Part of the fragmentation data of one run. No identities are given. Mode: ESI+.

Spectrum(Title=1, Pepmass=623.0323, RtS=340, x=[540.0038, 623.0318, 477.9850, 558.0145, 475.9895, 393.9644, 455.9828, 413.9709, 331.9436, 415.9654, 541.0075, 351.9522, 457.9776, 289.9313], relInt=[1.000, 0.956, 0.412, 0.348, 0.230, 0.221, 0.208, 0.146, 0.145, 0.143, 0.090, 0.085, 0.074, 0.068])

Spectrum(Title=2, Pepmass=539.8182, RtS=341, x=[483.2740, 539.8177, 381.7311, 417.7237, 483.7756, 362.1926, 340.3115, 418.2261, 497.2736, 86.0701, 382.2299, 372.7250, 362.6967, 426.7306], relInt=[1.000, 0.805, 0.592, 0.534, 0.531, 0.357, 0.336, 0.333, 0.287, 0.238, 0.223, 0.213, 0.197, 0.189])

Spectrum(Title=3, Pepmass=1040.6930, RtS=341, x=[469.3229, 356.2350, 582.4104, 685.4500, 441.2656, 681.4806, 227.1604, 470.3272, 686.4537, 583.4125, 328.1775, 682.4840, 357.2378, 459.2769], relInt=[1.000, 0.712, 0.653, 0.616, 0.497, 0.315, 0.262, 0.234, 0.224, 0.215, 0.198, 0.138, 0.138, 0.120])

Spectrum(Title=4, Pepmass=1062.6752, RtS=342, x=[1062.6743, 1060.6588, 707.4315, 818.4913, 949.5906, 708.4412, 836.4814, 819.4969, 469.3194, 950.5881, 837.4892, 582.4108, 470.3215, 441.2682], relInt=[1.000, 0.107, 0.052, 0.031, 0.022, 0.019, 0.019, 0.016, 0.011, 0.009, 0.009, 0.008, 0.007, 0.007])

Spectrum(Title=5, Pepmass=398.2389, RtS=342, x=[398.2382, 396.2290, 95.0601, 283.2487, 155.0649, 209.0613], relInt=[1.000, 0.025, 0.013, 0.011, 0.009, 0.009])

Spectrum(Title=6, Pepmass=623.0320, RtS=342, x=[540.0038, 623.0310, 477.9850, 558.0148, 393.9641, 475.9885, 455.9819, 413.9705, 331.9451, 415.9653, 541.0065, 351.9513, 620.4418, 289.9319], relInt=[1.000, 0.981, 0.376, 0.348, 0.244, 0.213, 0.187, 0.154, 0.131, 0.130, 0.092, 0.077, 0.077, 0.072])

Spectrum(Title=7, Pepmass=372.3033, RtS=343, x=[120.0421, 145.0801, 102.0293, 119.0620, 74.0316, 159.0963, 117.0465, 95.0590, 86.0327, 133.0089, 131.0625, 150.0365, 104.0284, 103.0324], relInt=[1.000, 0.668, 0.570, 0.438, 0.311, 0.303, 0.183, 0.154, 0.126, 0.123, 0.099, 0.096, 0.085, 0.085])

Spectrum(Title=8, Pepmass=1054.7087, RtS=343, x=[483.3394, 685.4508, 596.4260, 370.2513, 441.2658, 695.4969, 686.4534, 597.4290, 484.3425, 227.1604, 696.5005, 328.1775, 572.3643, 459.2772], relInt=[1.000, 0.945, 0.829, 0.618, 0.541, 0.534, 0.353, 0.305, 0.264, 0.251, 0.236, 0.141, 0.137, 0.133])

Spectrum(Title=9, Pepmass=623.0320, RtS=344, x=[540.0032, 623.0317, 477.9855, 558.0150, 475.9906, 393.9647, 455.9829, 415.9672, 413.9708, 331.9441, 541.0071, 351.9519, 620.4410, 289.9311], relInt=[1.000, 0.943, 0.391, 0.326, 0.228, 0.218, 0.214, 0.130, 0.129, 0.114, 0.096, 0.085, 0.067, 0.064])

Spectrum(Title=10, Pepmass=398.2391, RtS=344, x=[398.2376, 396.2237, 88.0143], relInt=[1.000, 0.052, 0.027])

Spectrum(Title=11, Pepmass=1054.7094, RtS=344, x=[483.3398, 685.4512, 596.4268, 370.2516, 441.2661, 695.4969, 686.4543, 484.3428, 597.4298, 227.1605, 696.5004, 328.1775, 371.2550, 572.3647], relInt=[1.000, 0.800, 0.736, 0.703, 0.505, 0.420, 0.302, 0.263, 0.260, 0.237, 0.182, 0.152, 0.150, 0.128])

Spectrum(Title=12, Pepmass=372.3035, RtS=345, x=[120.0421, 102.0298, 145.0799, 74.0319, 119.0629, 95.0589, 109.0767, 159.0962, 121.0456, 104.0274, 150.0374, 117.0452, 84.0178, 308.2844], relInt=[1.000, 0.647, 0.328, 0.310, 0.230, 0.201, 0.125, 0.106, 0.098, 0.091, 0.090, 0.088, 0.088, 0.083])

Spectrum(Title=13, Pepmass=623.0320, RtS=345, x=[540.0037, 623.0312, 477.9854, 558.0146, 393.9636, 475.9889, 455.9833, 413.9714, 415.9669, 331.9443, 541.0057, 351.9515, 289.9324, 457.9799], relInt=[1.000, 0.941, 0.376, 0.337, 0.238, 0.234, 0.193, 0.159, 0.141, 0.121, 0.103, 0.088, 0.067, 0.062])

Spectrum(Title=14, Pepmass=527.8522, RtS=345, x=[370.2511, 86.0691, 227.1603, 199.1633, 201.1072, 102.0297, 132.0795, 240.2176, 483.3398, 342.2543, 441.2657, 328.1769, 371.2550, 185.1460], relInt=[1.000, 0.662, 0.522, 0.503, 0.493, 0.439, 0.406, 0.385, 0.375, 0.374, 0.371, 0.361, 0.239, 0.186])

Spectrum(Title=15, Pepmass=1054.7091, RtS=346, x=[483.3396, 685.4510, 596.4265, 370.2516, 441.2661, 695.4971, 686.4539, 484.3429, 597.4299, 227.1606, 696.5004, 328.1776, 371.2554, 459.2770], relInt=[1.000, 0.803, 0.729, 0.721, 0.526, 0.406, 0.312, 0.267, 0.256, 0.235, 0.184, 0.152, 0.149, 0.125])

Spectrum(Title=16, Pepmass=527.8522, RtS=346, x=[370.2514, 86.0693, 227.1602, 201.1065, 102.0295, 199.1643, 441.2657, 132.0798, 240.2187, 328.1776, 342.2552, 483.3388, 371.2556, 484.3439], relInt=[1.000, 0.622, 0.514, 0.510, 0.466, 0.460, 0.361, 0.347, 0.341, 0.340, 0.323, 0.306, 0.235, 0.156])

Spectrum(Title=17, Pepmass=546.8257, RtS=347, x=[490.2810, 546.8247, 490.7835, 388.7387, 424.7322, 389.2390, 86.0683, 362.1919, 491.2847, 425.2350, 362.6953, 481.2767, 379.7331, 481.7768], relInt=[1.000, 0.926, 0.783, 0.740, 0.471, 0.334, 0.288, 0.272, 0.267, 0.242, 0.198, 0.180, 0.145, 0.141])

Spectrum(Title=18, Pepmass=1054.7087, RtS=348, x=[483.3395, 370.2513, 685.4506, 596.4261, 441.2657, 695.4968, 686.4536, 484.3424, 227.1602, 597.4295, 328.1773, 371.2550, 696.4998, 459.2763], relInt=[1.000, 0.801, 0.796, 0.730, 0.542, 0.382, 0.292, 0.282, 0.257, 0.257, 0.177, 0.171, 0.155, 0.140])

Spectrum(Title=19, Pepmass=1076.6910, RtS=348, x=[1076.6895, 1074.6733, 707.4329, 832.5084, 836.4789, 963.6082, 833.5101, 708.4362, 837.4800, 483.3419, 964.6071], relInt=[1.000, 0.080, 0.043, 0.032, 0.021, 0.013, 0.013, 0.012, 0.011, 0.008, 0.007])

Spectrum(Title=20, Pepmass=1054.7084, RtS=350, x=[483.3396, 685.4509, 596.4259, 370.2516, 441.2657, 695.4967, 686.4550, 227.1601, 597.4288, 484.3430, 481.3228, 594.4104, 328.1771, 696.4973], relInt=[1.000, 0.907, 0.771, 0.712, 0.592, 0.416, 0.316, 0.300, 0.295, 0.287, 0.214, 0.191, 0.186, 0.176])

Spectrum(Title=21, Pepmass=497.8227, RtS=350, x=[199.1638, 227.1612, 86.0683, 201.1067, 328.1980, 310.1904, 328.1791, 181.1406, 441.2716, 229.1024, 130.0277, 342.1923, 185.1472, 84.0166], relInt=[1.000, 0.932, 0.760, 0.724, 0.636, 0.628, 0.628, 0.554, 0.350, 0.320, 0.309, 0.305, 0.287, 0.246])

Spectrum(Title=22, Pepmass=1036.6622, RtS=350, x=[685.4511, 1036.6584, 465.2920, 578.3785, 441.2651, 686.4535, 328.1763, 227.1594, 677.4501, 596.3901, 483.3022, 86.0691, 245.1711, 1033.6089], relInt=[1.000, 0.555, 0.550, 0.495, 0.485, 0.323, 0.311, 0.257, 0.254, 0.246, 0.220, 0.202, 0.194, 0.183])

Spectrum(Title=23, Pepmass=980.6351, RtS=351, x=[671.4349, 980.6345, 441.2703, 672.4374, 328.1781, 554.3723, 227.1607, 310.1911, 423.2779, 653.4429, 536.3648, 229.1036, 540.3583, 962.6218], relInt=[1.000, 0.825, 0.476, 0.354, 0.311, 0.299, 0.279, 0.245, 0.238, 0.235, 0.142, 0.136, 0.134, 0.130])

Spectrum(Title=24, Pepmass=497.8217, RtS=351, x=[86.0688, 227.1605, 199.1633, 201.1067, 328.1792, 310.1894, 342.1938, 181.1410, 441.2690, 229.1037, 132.0806, 198.1708, 395.2556, 102.0296], relInt=[1.000, 0.786, 0.716, 0.710, 0.512, 0.500, 0.410, 0.395, 0.291, 0.254, 0.236, 0.233, 0.216, 0.199])

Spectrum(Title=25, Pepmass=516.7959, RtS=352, x=[516.7965, 460.2525, 460.7554, 358.7080, 394.7032, 362.1964, 86.0690, 395.2025, 359.2109, 461.2539, 510.2585, 362.6965, 403.7108, 395.7021], relInt=[1.000, 0.714, 0.563, 0.487, 0.438, 0.244, 0.234, 0.233, 0.161, 0.158, 0.148, 0.138, 0.128, 0.087])

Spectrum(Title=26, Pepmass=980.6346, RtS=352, x=[671.4348, 980.6332, 441.2715, 672.4377, 554.3740, 227.1606, 328.1812, 310.1914, 653.4429, 423.2779, 229.1032, 536.3654, 540.3580, 962.6247], relInt=[1.000, 0.892, 0.491, 0.387, 0.316, 0.315, 0.305, 0.279, 0.256, 0.250, 0.174, 0.162, 0.158, 0.154])

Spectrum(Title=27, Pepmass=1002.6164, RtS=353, x=[1002.6168, 685.4500, 441.2674, 437.2943, 455.3052, 568.3958, 227.1616, 328.1812, 324.2066, 667.4602, 980.6686, 229.1035, 990.6526, 554.3536], relInt=[1.000, 0.050, 0.022, 0.015, 0.013, 0.012, 0.010, 0.009, 0.009, 0.008, 0.007, 0.007, 0.007, 0.006])

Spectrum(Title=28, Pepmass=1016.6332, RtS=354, x=[1016.6325, 1012.6738, 685.4542, 1002.6075, 338.2233, 772.4489], relInt=[1.000, 0.010, 0.008, 0.006, 0.006, 0.006])

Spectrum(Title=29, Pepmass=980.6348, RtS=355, x=[980.6322, 671.4350, 657.4210, 328.1773, 441.2758, 427.2512, 554.3753, 653.4442, 213.1428, 423.2793, 227.1604, 310.1911, 672.4373, 540.3554], relInt=[1.000, 0.629, 0.473, 0.449, 0.397, 0.353, 0.349, 0.255, 0.235, 0.219, 0.219, 0.215, 0.213, 0.187])

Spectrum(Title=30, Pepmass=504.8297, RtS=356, x=[227.1604, 86.0692, 199.1636, 201.1063, 328.1774, 324.2072, 441.2652, 342.2182, 195.1570, 229.1032, 342.1956, 102.0295, 185.1460, 455.3052], relInt=[1.000, 0.920, 0.901, 0.713, 0.639, 0.597, 0.583, 0.537, 0.512, 0.423, 0.404, 0.388, 0.331, 0.331])

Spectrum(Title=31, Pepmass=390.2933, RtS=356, x=[120.0575, 166.0670, 121.0605, 103.0290, 145.0786, 149.0396, 131.0262, 167.0692, 133.0799, 107.0280, 159.0971], relInt=[1.000, 0.283, 0.126, 0.060, 0.038, 0.036, 0.035, 0.032, 0.025, 0.024, 0.022])

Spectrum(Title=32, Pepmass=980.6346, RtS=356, x=[980.6334, 657.4195, 328.1794, 441.2876, 671.4330, 554.3788, 427.2510, 213.1425, 658.4216, 423.2789, 536.3679, 672.4401, 653.4425, 227.1600], relInt=[1.000, 0.574, 0.531, 0.486, 0.449, 0.391, 0.334, 0.311, 0.309, 0.263, 0.233, 0.229, 0.188, 0.185])

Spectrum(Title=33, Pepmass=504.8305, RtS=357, x=[227.1602, 86.0691, 199.1637, 324.2065, 328.1770, 342.2169, 201.1060, 441.2665, 229.1031, 102.0294, 503.3094, 195.1572, 502.3787, 245.1719], relInt=[1.000, 0.848, 0.745, 0.667, 0.558, 0.470, 0.443, 0.390, 0.327, 0.325, 0.282, 0.278, 0.251, 0.225])

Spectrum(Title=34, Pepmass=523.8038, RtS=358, x=[523.8036, 467.2596, 467.7609, 401.7111, 365.7169, 362.1951, 366.2179, 86.0683, 468.2620, 402.2132, 410.7148, 362.6922, 458.2537, 411.2121], relInt=[1.000, 0.532, 0.318, 0.253, 0.246, 0.141, 0.134, 0.132, 0.103, 0.102, 0.100, 0.070, 0.059, 0.058])

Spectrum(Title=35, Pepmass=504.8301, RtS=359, x=[503.3081, 86.0693, 227.1606, 199.1632, 502.3759, 328.1769, 324.2068, 201.1066, 195.1560, 342.2178, 441.2635, 229.1033, 342.1960, 84.0168], relInt=[1.000, 0.607, 0.591, 0.521, 0.498, 0.382, 0.379, 0.377, 0.282, 0.275, 0.254, 0.251, 0.200, 0.183])

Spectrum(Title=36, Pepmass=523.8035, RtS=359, x=[523.8030, 467.2595, 467.7620, 401.7101, 362.1890, 366.2179, 365.7156, 86.0681, 468.2588, 410.7131, 402.2074, 217.1220, 402.7170, 492.2422], relInt=[1.000, 0.531, 0.427, 0.348, 0.219, 0.217, 0.209, 0.128, 0.127, 0.107, 0.098, 0.074, 0.062, 0.062])

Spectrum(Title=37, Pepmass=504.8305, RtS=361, x=[503.3101, 199.1639, 86.0690, 227.1599, 502.3748, 324.2083, 201.1057, 441.2659, 195.1564, 459.3175, 342.2159, 102.0305, 328.1775, 84.0179], relInt=[1.000, 0.210, 0.209, 0.179, 0.147, 0.139, 0.137, 0.125, 0.111, 0.099, 0.098, 0.088, 0.073, 0.072])

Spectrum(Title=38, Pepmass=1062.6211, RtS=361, x=[1062.6194, 1058.6766, 1059.6808, 1060.6738, 725.3858, 818.4420, 949.5282], relInt=[1.000, 0.131, 0.104, 0.083, 0.009, 0.006, 0.005])

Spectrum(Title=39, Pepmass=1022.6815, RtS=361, x=[1022.6808, 699.4660, 1018.6377, 455.2853, 568.3880, 342.1950, 700.4698, 227.1607, 1019.6418, 324.2064, 681.4779, 909.5965, 437.2946, 86.0691], relInt=[1.000, 0.991, 0.727, 0.635, 0.475, 0.389, 0.366, 0.362, 0.331, 0.293, 0.270, 0.253, 0.244, 0.182])

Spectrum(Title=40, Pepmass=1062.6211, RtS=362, x=[1062.6206, 1060.6899, 1058.6758, 1059.6805, 707.4315, 699.4576, 949.5444, 725.3909], relInt=[1.000, 0.138, 0.080, 0.076, 0.014, 0.006, 0.006, 0.006])

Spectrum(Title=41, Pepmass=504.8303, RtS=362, x=[503.3094, 86.0698, 502.3781, 199.1622, 201.1073, 227.1598, 342.1961, 324.2065, 328.1773, 296.2083, 441.2708, 229.1026, 102.0293, 195.1558], relInt=[1.000, 0.320, 0.249, 0.237, 0.225, 0.167, 0.161, 0.135, 0.124, 0.123, 0.117, 0.115, 0.108, 0.098])

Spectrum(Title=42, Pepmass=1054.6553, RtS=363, x=[703.4073, 1054.6536, 704.4111, 483.3398, 352.2405, 441.2663, 459.2228, 465.3286, 370.2510, 227.1602, 596.4265, 328.1777, 705.4111, 572.3117], relInt=[1.000, 0.884, 0.364, 0.271, 0.268, 0.265, 0.233, 0.226, 0.211, 0.194, 0.164, 0.138, 0.131, 0.124])

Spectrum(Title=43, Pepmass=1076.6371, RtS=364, x=[1076.6366, 1074.6729, 1074.6117, 511.3738, 685.4465], relInt=[1.000, 0.007, 0.005, 0.005, 0.005])

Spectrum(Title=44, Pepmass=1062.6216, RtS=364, x=[1060.6942, 1062.6206, 707.4326, 816.5114, 1058.6721, 1044.6556, 1059.6853, 947.6100], relInt=[1.000, 0.834, 0.063, 0.037, 0.036, 0.026, 0.023, 0.022])

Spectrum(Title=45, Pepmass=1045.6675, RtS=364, x=[1045.6666, 1042.6443, 690.3935, 1041.6415, 1043.6434, 459.2224, 689.3917, 245.1171], relInt=[1.000, 0.032, 0.022, 0.020, 0.013, 0.012, 0.011, 0.010])

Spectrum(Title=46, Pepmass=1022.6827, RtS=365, x=[1022.6814, 685.4506, 441.2664, 686.4539, 582.4108, 469.3232, 227.1605, 338.2236, 451.3125, 328.1774, 356.2354, 909.5949, 554.3538, 681.4807], relInt=[1.000, 0.928, 0.419, 0.357, 0.288, 0.283, 0.244, 0.231, 0.212, 0.186, 0.165, 0.155, 0.152, 0.144])

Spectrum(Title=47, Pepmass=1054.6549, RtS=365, x=[703.4073, 1054.6528, 459.2227, 704.4107, 352.2404, 483.3398, 370.2514, 441.2654, 465.3289, 245.1184, 572.3112, 328.1777, 596.4274, 614.3845], relInt=[1.000, 0.778, 0.367, 0.366, 0.275, 0.224, 0.177, 0.162, 0.156, 0.154, 0.151, 0.142, 0.137, 0.137])

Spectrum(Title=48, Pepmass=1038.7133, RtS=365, x=[467.3441, 685.4507, 441.2658, 580.4312, 354.2563, 679.5003, 686.4542, 328.1777, 227.1603, 581.4343, 468.3472, 689.3928, 442.2693, 86.0689], relInt=[1.000, 0.875, 0.733, 0.707, 0.542, 0.323, 0.309, 0.295, 0.292, 0.254, 0.241, 0.233, 0.185, 0.183])

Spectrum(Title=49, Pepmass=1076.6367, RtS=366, x=[1076.6366, 1074.6902, 726.3985, 814.5311, 227.1644, 624.4547, 685.4573], relInt=[1.000, 0.017, 0.009, 0.008, 0.008, 0.007, 0.007])

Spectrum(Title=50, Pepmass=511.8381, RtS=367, x=[86.0688, 227.1598, 199.1642, 338.2228, 201.1060, 328.1779, 229.1030, 441.2647, 102.0302, 209.1744, 342.1941, 356.2365, 84.0168, 185.1473], relInt=[1.000, 0.638, 0.627, 0.492, 0.443, 0.378, 0.363, 0.360, 0.332, 0.292, 0.260, 0.243, 0.198, 0.197])

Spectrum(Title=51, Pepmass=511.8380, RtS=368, x=[199.1634, 227.1599, 86.0692, 338.2231, 201.1066, 328.1779, 441.2641, 356.2343, 209.1735, 229.1037, 342.1930, 102.0298, 130.0273, 84.0169], relInt=[1.000, 0.998, 0.968, 0.853, 0.846, 0.704, 0.579, 0.570, 0.569, 0.495, 0.443, 0.394, 0.363, 0.283])

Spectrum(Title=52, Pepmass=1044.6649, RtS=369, x=[1044.6643, 707.4361, 800.4839], relInt=[1.000, 0.008, 0.006])

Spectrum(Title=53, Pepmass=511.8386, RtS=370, x=[86.0689, 199.1633, 227.1603, 201.1066, 328.1787, 209.1742, 338.2234, 342.1926, 229.1038, 356.2327, 469.3205, 185.1476, 441.2650, 84.0171], relInt=[1.000, 0.836, 0.642, 0.553, 0.523, 0.477, 0.473, 0.396, 0.358, 0.308, 0.265, 0.257, 0.250, 0.246])

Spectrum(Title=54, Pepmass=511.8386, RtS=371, x=[86.0691, 227.1605, 199.1631, 328.1786, 201.1069, 209.1720, 338.2218, 441.2657, 229.1026, 102.0295, 342.1962, 130.0275, 356.2352, 395.2560], relInt=[1.000, 0.938, 0.851, 0.759, 0.626, 0.602, 0.490, 0.371, 0.361, 0.343, 0.322, 0.304, 0.287, 0.268])

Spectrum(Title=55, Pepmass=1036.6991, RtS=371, x=[1036.6986, 1032.6571, 699.4679, 685.4494, 1033.6564, 455.2832, 227.1605, 342.1938, 923.6130, 700.4708, 582.4108, 686.4557, 441.2663, 695.4977], relInt=[1.000, 0.633, 0.628, 0.452, 0.344, 0.303, 0.237, 0.232, 0.210, 0.198, 0.182, 0.175, 0.170, 0.157])

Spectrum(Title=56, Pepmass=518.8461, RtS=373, x=[86.0692, 227.1597, 199.1649, 201.1068, 352.2395, 328.1763, 102.0288, 441.2645, 342.1920, 84.0164, 229.1019, 370.2492, 185.1462, 130.0277], relInt=[1.000, 0.829, 0.699, 0.478, 0.434, 0.412, 0.366, 0.354, 0.293, 0.274, 0.267, 0.246, 0.217, 0.209])

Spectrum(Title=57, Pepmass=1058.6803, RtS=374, x=[1058.6801, 707.4330], relInt=[1.000, 0.007])

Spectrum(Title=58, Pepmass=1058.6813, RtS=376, x=[1058.6798, 707.4366, 814.4979], relInt=[1.000, 0.007, 0.005])

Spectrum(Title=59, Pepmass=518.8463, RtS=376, x=[86.0693, 227.1600, 328.1756, 199.1641, 201.1064, 352.2408, 370.2517, 441.2662, 130.0281, 229.1035, 342.1927, 102.0289, 84.0173, 185.1467], relInt=[1.000, 0.874, 0.712, 0.711, 0.698, 0.661, 0.388, 0.326, 0.313, 0.312, 0.277, 0.271, 0.254, 0.221])

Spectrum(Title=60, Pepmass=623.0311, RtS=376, x=[540.0034, 623.0315, 477.9847, 558.0141, 393.9637, 455.9824, 413.9731, 475.9877, 415.9650, 331.9460, 541.0066, 351.9532, 269.9238, 289.9350], relInt=[1.000, 0.888, 0.438, 0.359, 0.255, 0.220, 0.183, 0.174, 0.140, 0.135, 0.129, 0.066, 0.063, 0.060])

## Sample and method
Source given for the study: Skin microbe isolates
MS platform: impact HD
Run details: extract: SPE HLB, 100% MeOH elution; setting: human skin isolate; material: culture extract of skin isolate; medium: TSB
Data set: Human Skin Microbiome Isolates
Keywords: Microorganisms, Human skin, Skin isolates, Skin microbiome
